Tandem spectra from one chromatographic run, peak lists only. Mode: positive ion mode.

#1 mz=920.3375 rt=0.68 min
strong (>30%): 473.1603 582.6964
medium (5-30%): 226.0922 248.0741 470.1524 470.6530 474.1626 583.1958 583.6974
weak (<5%): 358.1105 471.1539 475.1663 695.2385 695.7395

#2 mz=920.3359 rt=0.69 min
strong (>30%): 470.1528 473.1606 582.6956
medium (5-30%): 226.0921 248.0743 470.6542 471.1550 474.1636 583.1954 583.6985
weak (<5%): 358.1093 584.2009 695.2423 695.7429

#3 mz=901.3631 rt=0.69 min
strong (>30%): 226.0920
medium (5-30%): 152.0544 227.0946 451.1783
weak (<5%): 452.1779

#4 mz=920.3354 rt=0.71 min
strong (>30%): 470.1519 473.1601 582.6961
medium (5-30%): 248.0743 470.6528 474.1636 583.1967 583.6990
weak (<5%): 226.0937 358.1119 471.1516 475.1646 695.2396 695.7385

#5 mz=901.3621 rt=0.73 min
strong (>30%): 226.0922
medium (5-30%): 152.0555 227.0948 451.1778
weak (<5%): 228.1006 452.1834

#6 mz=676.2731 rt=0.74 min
strong (>30%): 152.0550 226.0922
medium (5-30%): 227.0950
weak (<5%): 248.0753

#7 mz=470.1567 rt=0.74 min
strong (>30%): 248.0742
medium (5-30%): 152.0555 226.0909 415.0831
weak (<5%): 249.0744 341.0498 433.1024

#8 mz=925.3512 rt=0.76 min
strong (>30%): 248.0741 473.1601
medium (5-30%): 249.0763 474.1614
weak (<5%): 226.0925 358.1077 475.1644

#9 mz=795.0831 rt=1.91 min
strong (>30%): 644.0116
medium (5-30%): 174.0515 645.0132
weak (<5%): 175.0511 622.0305 729.9277

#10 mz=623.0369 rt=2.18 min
strong (>30%): 477.9897 540.0059 623.0319
medium (5-30%): 289.9415 331.9547 393.9688 413.9753 415.9717 455.9861 457.9813 475.9924 541.0094 558.0170
weak (<5%): 291.9360

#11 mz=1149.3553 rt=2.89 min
strong (>30%): 362.0736 547.1410
medium (5-30%): 138.0536 168.0644 186.0760 214.0688 326.0829 344.0980 529.1375 548.1534
weak (<5%): 363.0733

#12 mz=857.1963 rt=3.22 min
strong (>30%): 201.1262 218.1522 236.1639
medium (5-30%): 107.0502 219.1576 237.1643

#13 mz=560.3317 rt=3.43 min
strong (>30%): 87.0449 133.0845 178.1149 388.1562

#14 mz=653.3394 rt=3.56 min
strong (>30%): 653.3342
weak (<5%): 315.5629

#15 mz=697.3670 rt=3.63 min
strong (>30%): 697.3619

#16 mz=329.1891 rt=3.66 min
strong (>30%): 275.1285
medium (5-30%): 89.0581 133.0845 177.1106 274.1213 276.1334 295.0740 298.0986 300.0954 310.0986 311.1031 312.1013 327.1240
weak (<5%): 313.0933

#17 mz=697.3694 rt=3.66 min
strong (>30%): 697.3625
weak (<5%): 277.1257 622.0188

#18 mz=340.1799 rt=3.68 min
strong (>30%): 133.0887 306.0635 323.0919 337.6746 338.1681 340.1776
medium (5-30%): 136.0714 165.0988 189.0438 307.0739

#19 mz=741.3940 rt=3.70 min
strong (>30%): 741.3895
weak (<5%): 245.1058

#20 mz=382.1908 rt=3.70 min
strong (>30%): 382.1880
medium (5-30%): 69.0339 234.1760 285.8775 293.1373 379.6799
weak (<5%): 187.1513

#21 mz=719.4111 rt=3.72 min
strong (>30%): 717.3693
medium (5-30%): 89.0616 133.0845 155.0686 177.1069

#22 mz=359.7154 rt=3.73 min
strong (>30%): 86.0954 89.0582 120.0781 129.1021 133.0850 144.0796 166.0880 173.1266 177.1096 233.0644 240.1080 244.1245 259.0171 293.1360

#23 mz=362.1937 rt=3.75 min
strong (>30%): 362.1923
medium (5-30%): 84.0814 87.0434 111.0489 111.0790 129.0998 137.0580 173.1262 177.1090 183.1462 195.0555 241.1334 244.0574 244.1332

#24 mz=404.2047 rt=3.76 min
strong (>30%): 404.2015
medium (5-30%): 210.0835 235.0682 391.1873 401.6958
weak (<5%): 89.0590 123.0422 166.0909 226.0975 402.2426

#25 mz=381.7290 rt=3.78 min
strong (>30%): 89.0589 133.0836 144.0737 166.0881 213.0894
medium (5-30%): 120.0794 177.1082 205.0889 240.1091 284.1407 337.1698 339.0795 359.1789 359.6819

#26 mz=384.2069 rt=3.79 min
strong (>30%): 384.2021
medium (5-30%): 89.0578 381.6996
weak (<5%): 133.0866 144.0753 169.0439 177.1105 193.0071 213.0881 293.1904 381.1902 382.1905

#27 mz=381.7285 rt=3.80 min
strong (>30%): 84.0796 133.0848 177.1102 193.0167 210.0952 237.1136 321.1265 379.1340

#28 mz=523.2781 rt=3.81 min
strong (>30%): 523.2736
medium (5-30%): 520.2687 520.7617
weak (<5%): 133.0812 177.1111 217.1045 263.1367 270.1815 305.1496 355.0962 482.0025 521.2654

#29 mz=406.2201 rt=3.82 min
strong (>30%): 406.2160
medium (5-30%): 89.0585
weak (<5%): 87.0414 133.0844 134.0864 144.0752 166.0899 177.1115 188.1026 221.1369 403.2101 403.7112 404.2104 404.7054

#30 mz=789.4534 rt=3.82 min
strong (>30%): 789.4472
weak (<5%): 89.0578 133.0842 177.1090 785.4152 785.5091

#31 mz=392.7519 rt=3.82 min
strong (>30%): 89.0582 133.0836 177.1111
medium (5-30%): 80.0530 90.0624 102.0669 122.0608 124.0789 131.0694 134.0868 144.0733 166.0886 221.1385 305.0053

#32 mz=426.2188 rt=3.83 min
strong (>30%): 426.2146
medium (5-30%): 188.0509 298.1095 305.1503 424.1777

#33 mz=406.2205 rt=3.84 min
strong (>30%): 406.2152
medium (5-30%): 89.0589 403.7128
weak (<5%): 69.0322 133.0844 144.0766 166.0901 177.1100 194.0854 221.1332 306.1854 403.2023 404.2076

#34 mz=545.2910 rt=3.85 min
strong (>30%): 545.2865
medium (5-30%): 89.0599 542.2762 542.7795
weak (<5%): 133.0831 261.1329 331.1662 339.9689 349.1806 353.7066 475.2621 543.2941 543.7832

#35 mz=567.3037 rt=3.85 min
strong (>30%): 567.2982
medium (5-30%): 89.0588 133.0847 155.0701 177.1134 243.1195 339.1697 405.1926 411.2159 545.2932 564.2866 564.7887 565.2849 565.3395

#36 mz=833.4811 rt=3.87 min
strong (>30%): 833.4729
weak (<5%): 89.0589 131.0706 133.0863 134.0907 177.1078 178.1108 209.0752 531.0109 812.4821

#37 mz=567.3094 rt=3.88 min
strong (>30%): 89.0574 133.0839 339.1648 564.2851 564.7922
medium (5-30%): 134.0866 177.1110 199.0957 237.1254 327.2018 407.1120 542.2175 556.8033 565.3062

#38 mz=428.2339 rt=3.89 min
strong (>30%): 428.2291
medium (5-30%): 425.2207
weak (<5%): 89.0591 90.0619 133.0835 144.0749 166.0878 177.1129 240.1139 266.0490 278.2166 403.2072 425.7226 426.2159

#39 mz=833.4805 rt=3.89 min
strong (>30%): 833.4734
weak (<5%): 89.0574 133.0839 554.0759

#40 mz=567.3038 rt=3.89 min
strong (>30%): 567.2979
medium (5-30%): 133.0844 564.2825 564.7929
weak (<5%): 89.0591 173.0779 177.1096 261.1314 287.1483 331.1689 339.1707 393.2097 565.2548 565.2955

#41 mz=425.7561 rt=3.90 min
strong (>30%): 89.0587 133.0839
medium (5-30%): 80.0550 102.0645 124.0776 144.0746 177.1118 180.0997 196.0871 215.1391 218.0972 221.1376 233.0674 403.2090

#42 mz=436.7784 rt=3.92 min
strong (>30%): 89.0589 133.0843 177.1102
medium (5-30%): 80.0525 124.0791 131.0693 134.0914 144.0761 166.0864 178.1135 188.1038 199.0920 221.1369 435.2184

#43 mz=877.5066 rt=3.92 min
strong (>30%): 877.4996
weak (<5%): 133.0821 873.4693 873.5515 874.5675 875.4751

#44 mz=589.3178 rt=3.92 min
strong (>30%): 589.3115
medium (5-30%): 89.0583 133.0846 586.3046 586.8025
weak (<5%): 243.1182 261.1269 305.1551 349.1861 393.2144 437.2315 481.2600 586.0443 587.3066

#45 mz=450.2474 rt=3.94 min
strong (>30%): 450.2427
medium (5-30%): 89.0582 133.0836 447.2336
weak (<5%): 124.0809 144.0705 155.0961 166.0882 177.1114 180.1019 188.1059 221.1381 447.7346 448.2315

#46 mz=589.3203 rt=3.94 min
strong (>30%): 89.0584 133.0850 278.2099 586.3018
medium (5-30%): 99.0431 119.0492 131.0666 177.1114 178.1136 195.1262 260.1988 283.1779 287.1472 586.8049

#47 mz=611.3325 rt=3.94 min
strong (>30%): 611.3251
medium (5-30%): 89.0592 133.0849 177.1101 303.1726 608.3159
weak (<5%): 239.1470 393.2091 419.2427 437.2398 481.2597 529.2965 608.8305 609.3141

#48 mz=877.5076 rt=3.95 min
strong (>30%): 877.4991
weak (<5%): 133.0844 278.2024

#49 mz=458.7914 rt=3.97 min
strong (>30%): 89.0588 133.0842 177.1099
medium (5-30%): 102.0651 124.0813 131.0674 144.0743 155.0961 166.0867 210.1118 221.1368 265.1637 283.1708 457.2338

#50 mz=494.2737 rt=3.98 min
strong (>30%): 494.2690
weak (<5%): 89.0580 133.0842 144.0744 166.0891 177.1103 188.1006 210.1170 491.2594 491.7612 492.2594

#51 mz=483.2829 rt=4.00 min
strong (>30%): 89.0583 133.0845 144.0753 177.1099
medium (5-30%): 90.0628 102.0669 131.0694 155.0969 166.0890 175.0952 188.1019 221.1389 265.1634 331.1708

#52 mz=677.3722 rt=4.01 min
strong (>30%): 133.0843 677.3639
medium (5-30%): 89.0577 177.1101 210.1172 243.1247 305.1573 331.1753 375.1996 419.2251 437.2329 674.3427 674.8625
weak (<5%): 675.3591

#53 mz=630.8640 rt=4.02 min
strong (>30%): 89.0582 133.0846 177.1116
medium (5-30%): 87.0415 155.0667 199.0926 239.1457 243.1229 269.1371 283.1722 287.1449 331.1622 371.2191 375.2097

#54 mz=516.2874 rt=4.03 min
strong (>30%): 516.2823
weak (<5%): 89.0592 133.0839 144.0747 166.0894 177.1107 188.1013 210.1143 232.1278 513.2728 513.7775 514.2758

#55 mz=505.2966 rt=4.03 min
strong (>30%): 89.0587 133.0845 144.0756 166.0881 177.1107
medium (5-30%): 90.0628 102.0660 131.0680 134.0901 188.1006 210.1143 221.1375 265.1621
weak (<5%): 155.0979

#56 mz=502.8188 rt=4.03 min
strong (>30%): 89.0586 133.0843 144.0757 177.1104
medium (5-30%): 124.0792 131.0683 166.0889 175.0956 188.1019 210.1154 221.1382 501.2592
weak (<5%): 134.0879 155.0979

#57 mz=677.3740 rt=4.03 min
strong (>30%): 89.0582 133.0838 177.1110 666.3733 674.3572 674.8599 675.3588
medium (5-30%): 217.1049 221.1384 261.1316 305.1535 371.2308 437.2300 675.8595

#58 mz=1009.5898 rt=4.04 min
strong (>30%): 1009.5779
weak (<5%): 89.0572 133.0892 1006.6289

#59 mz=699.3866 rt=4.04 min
strong (>30%): 133.0840 699.3773
medium (5-30%): 89.0588 113.0609 134.0860 177.1097 219.1207 283.1731 327.2005 419.2226 644.0056 696.3704 696.8965 697.3903

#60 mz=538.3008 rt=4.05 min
strong (>30%): 538.2955
weak (<5%): 89.0583 133.0844 144.0768 166.0878 177.1102 188.1008 210.1179 221.1366 535.2859 535.7897 536.2920 536.7978

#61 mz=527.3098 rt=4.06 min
strong (>30%): 89.0587 133.0844 144.0750 166.0880 177.1114
medium (5-30%): 122.0625 134.0880 155.0959 175.0946 188.1021 210.1153 221.1376 232.1271 265.1596

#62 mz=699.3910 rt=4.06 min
strong (>30%): 133.0844 177.1107 644.0103 696.3678 696.8721 697.3809
medium (5-30%): 89.0586 243.1219 283.1667 305.1564 437.2335 688.3832 688.8796 697.8742

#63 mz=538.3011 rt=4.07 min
strong (>30%): 538.2958
weak (<5%): 89.0586 133.0845 144.0755 166.0886 177.1104 188.1011 210.1138 221.1383 535.2867 535.7887 536.2877

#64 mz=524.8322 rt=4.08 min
strong (>30%): 89.0587 133.0849 144.0766 166.0885 177.1118
medium (5-30%): 131.0706 134.0881 155.0968 180.1030 188.1005 221.1368 265.1626 303.1682 523.2723

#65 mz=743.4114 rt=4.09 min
strong (>30%): 743.4042
medium (5-30%): 89.0585 133.0846 177.1113 221.1408 239.1522 261.1291 327.1999 371.2268 415.2627 481.2627 720.2766 732.9263 740.8967

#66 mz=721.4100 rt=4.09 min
strong (>30%): 89.0594 133.0841 177.1105 718.3782 718.8831 719.3773
medium (5-30%): 221.1367 239.1187 239.1511 287.1407 375.2035 482.2691 710.3869 710.9044

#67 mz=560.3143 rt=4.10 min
strong (>30%): 560.3090
weak (<5%): 89.0592 133.0840 144.0756 166.0883 177.1107 188.1004 210.1150 221.1369 557.2999 557.8048 558.3056 558.8017

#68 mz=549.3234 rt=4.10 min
strong (>30%): 89.0583 133.0842 144.0753 166.0887 177.1106
medium (5-30%): 131.0691 134.0881 155.0974 188.1017 210.1144 221.1371 232.1276 265.1637
weak (<5%): 90.0623

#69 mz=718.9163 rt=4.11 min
strong (>30%): 89.0589 133.0838 177.1094
medium (5-30%): 134.0897 178.1184 206.1140 239.1499 243.1215 263.1480 265.1622 287.1455 327.1992 331.1723 710.3866

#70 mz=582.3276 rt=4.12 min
strong (>30%): 582.3219
weak (<5%): 89.0578 133.0840 144.0754 166.0882 177.1100 188.1015 210.1147 221.1364 232.1286 254.1380 579.3116 579.8193 580.3131

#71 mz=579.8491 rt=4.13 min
strong (>30%): 89.0586 133.0843 144.0760 166.0882 177.1104 188.1011 210.1150 221.1373
medium (5-30%): 134.0873 155.0960 199.1227 232.1277 571.3276 571.8398

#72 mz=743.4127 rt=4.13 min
strong (>30%): 743.4031
medium (5-30%): 89.0578 133.0849 177.1115 221.1378 732.4205 740.3989 741.4079
weak (<5%): 195.1204 327.2017 349.1852 393.2089 740.9078 741.9124

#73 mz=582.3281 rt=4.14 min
strong (>30%): 582.3220
medium (5-30%): 89.0588 133.0849
weak (<5%): 124.0788 144.0750 155.0990 166.0881 177.1107 188.1003 210.1140 221.1379 232.1284 579.3133 579.8130

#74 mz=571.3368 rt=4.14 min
strong (>30%): 89.0585 133.0849 144.0752 166.0882 177.1101
medium (5-30%): 122.0640 155.0976 178.1133 188.1017 210.1155 221.1380 232.1282 254.1396 265.1653

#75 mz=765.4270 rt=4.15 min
strong (>30%): 133.0840 765.4169
medium (5-30%): 137.0564 177.1108 265.1712 287.1452 350.1810 481.2574 754.9296 762.3972 762.9196 763.4321
weak (<5%): 161.1135 199.0977

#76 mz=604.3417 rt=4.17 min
strong (>30%): 604.3351
medium (5-30%): 133.0842 166.0886
weak (<5%): 89.0582 144.0756 177.1110 188.1016 210.1149 221.1382 232.1265 593.3470 601.3243 601.8281 602.3320

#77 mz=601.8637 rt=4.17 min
strong (>30%): 89.0585 133.0841 144.0762 166.0893 177.1109 188.1013
medium (5-30%): 117.0901 134.0877 155.0959 210.1150 221.1365 232.1283 254.1397 265.1655

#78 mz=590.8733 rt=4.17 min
strong (>30%): 89.0593 133.0846 144.0757 166.0875 177.1117
medium (5-30%): 146.0923 155.0968 188.1022 210.1158 221.1363 232.1279 265.1644 309.1919 589.3133

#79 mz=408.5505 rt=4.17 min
strong (>30%): 89.0579 133.0837 144.0754 177.1103
medium (5-30%): 122.0609 131.0715 166.0913 174.0700 196.0868 218.0986 221.1384 277.0903 332.1256 392.1904

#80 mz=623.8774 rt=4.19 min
strong (>30%): 622.0284
weak (<5%): 89.0583 133.0849 144.0746 166.0888 177.1109 188.1022

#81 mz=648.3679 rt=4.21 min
strong (>30%): 648.3742
medium (5-30%): 89.0604 133.0870 144.0782 166.0920
weak (<5%): 177.1139 188.1054 210.1203 221.1413 232.1315 254.1456 645.3679 645.8782 646.4025

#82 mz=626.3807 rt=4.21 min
strong (>30%): 89.0605 133.0871 177.1145 623.0449
medium (5-30%): 87.0445 102.0685 124.0815 144.0780 146.0947 155.1007 166.0929 199.1272 221.1414 624.0458

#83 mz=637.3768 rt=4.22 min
strong (>30%): 89.0604 133.0875 144.0788 166.0915 177.1145 188.1060
medium (5-30%): 131.0710 155.1019 178.1191 210.1194 221.1407 232.1327 265.1704 634.3500

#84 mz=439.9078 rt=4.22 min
strong (>30%): 437.9050 438.2427 439.9126
medium (5-30%): 89.0597 133.0863 144.0779 166.0905 177.1138 221.1393 276.1970 423.2314 437.2471 438.1683
weak (<5%): 233.0713

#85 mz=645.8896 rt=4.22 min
strong (>30%): 89.0606 133.0871 144.0778 166.0930 177.1142 188.1067 210.1188 232.1345 644.0258 645.8952
medium (5-30%): 221.1407 254.1467 265.1675 276.1609

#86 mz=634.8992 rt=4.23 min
strong (>30%): 89.0602 133.0868 144.0778 166.0916 177.1144 188.1057
medium (5-30%): 87.0447 134.0911 155.1017 210.1189 221.1429 254.1476 265.1670 633.3524

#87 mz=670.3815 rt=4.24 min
strong (>30%): 89.0618 133.0894 144.0800 166.0947 177.1179 188.1099 210.1217 667.3886 667.9189
medium (5-30%): 221.1434 232.1360 254.1495 276.1663 668.4183

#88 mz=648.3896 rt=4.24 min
strong (>30%): 89.0618 133.0894 177.1174 648.3859
medium (5-30%): 102.0693 124.0847 131.0739 146.0972 155.1033 175.1042 188.1074 199.1308 221.1444 265.1726

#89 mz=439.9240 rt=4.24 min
strong (>30%): 80.0561 89.0620 102.0705 133.0896 177.1164 439.9192
medium (5-30%): 73.0297 124.0826 144.0805 166.0946 221.1441 393.2277 437.9126 438.2477

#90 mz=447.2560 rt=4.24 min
strong (>30%): 89.0617 133.0890 144.0802 166.0945 177.1168
medium (5-30%): 102.0705 124.0819 137.0666 188.1085 196.0918 210.1232 221.1467 265.1707 375.2093

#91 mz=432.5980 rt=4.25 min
strong (>30%): 89.0621 102.0700 133.0889 177.1171
medium (5-30%): 73.0304 80.0565 87.0453 124.0829 134.0907 137.0666 144.0791 146.0965 155.1025 180.1077

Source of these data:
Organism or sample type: Homo sapiens
Acquired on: maXis
Preparation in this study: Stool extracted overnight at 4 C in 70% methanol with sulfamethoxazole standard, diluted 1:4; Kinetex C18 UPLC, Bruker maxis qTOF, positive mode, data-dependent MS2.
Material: feces
Clinical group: ulcerative colitis
Title: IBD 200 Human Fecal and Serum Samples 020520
